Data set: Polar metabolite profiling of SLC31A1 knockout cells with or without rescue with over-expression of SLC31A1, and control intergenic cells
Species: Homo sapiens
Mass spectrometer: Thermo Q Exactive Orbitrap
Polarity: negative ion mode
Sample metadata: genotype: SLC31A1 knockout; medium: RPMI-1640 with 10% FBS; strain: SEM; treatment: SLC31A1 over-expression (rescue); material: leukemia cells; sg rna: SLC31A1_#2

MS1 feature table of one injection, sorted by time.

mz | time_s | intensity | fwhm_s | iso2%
245.039 | 138 | 3.3e5 | 8 | -
152.035 | 138 | 3.2e5 | 26 | -
155.019 | 140 | 1.9e6 | 14 | -
88.004 | 140 | 4.7e5 | 29 | -
767.543 | 140 | 4.6e5 | 19 | -
751.547 | 140 | 3.6e5 | 34 | -
748.528 | 140 | 3.4e5 | 32 | -
872.601 | 140 | 3.3e5 | 18 | -
445.173 | 141 | 3.8e5 | 9 | -
169.098 | 141 | 3.3e5 | 14 | -
178.984 | 143 | 8.0e5 | 5 | -
93.035 | 143 | 5.9e5 | 18 | -
125.988 | 145 | 3.5e6 | 19 | 35
197.012 | 145 | 2.7e6 | 18 | -
128.035 | 145 | 1.1e6 | 107 | -
123.010 | 145 | 6.8e5 | 8 | -
141.983 | 145 | 4.6e5 | 14 | -
219.023 | 145 | 3.3e5 | 18 | -
116.907 | 146 | 4.1e6 | 6 | -
149.000 | 146 | 6.1e5 | 11 | -
229.192 | 146 | 5.0e5 | 26 | -
294.179 | 146 | 4.4e5 | 26 | -
187.062 | 146 | 3.4e5 | 13 | -
199.007 | 148 | 3.1e6 | 18 | 8
209.990 | 148 | 8.5e5 | 14 | -
112.986 | 149 | 1.5e6 | 13 | -
115.051 | 149 | 1.5e6 | 16 | -
168.013 | 149 | 6.6e5 | 22 | -
794.554 | 149 | 4.3e5 | 43 | -
271.116 | 149 | 3.9e5 | 16 | -
82.041 | 149 | 3.7e5 | 40 | -
399.052 | 151 | 3.2e5 | 4 | -
91.022 | 151 | 3.6e6 | 6 | -
178.984 | 151 | 1.1e6 | 11 | -
151.040 | 151 | 9.2e5 | 13 | -
166.015 | 151 | 6.7e5 | 69 | -
148.988 | 151 | 6.1e5 | 13 | -
159.068 | 151 | 5.1e5 | 8 | -
222.994 | 151 | 4.6e5 | 5 | -
112.999 | 151 | 4.4e5 | 33 | -
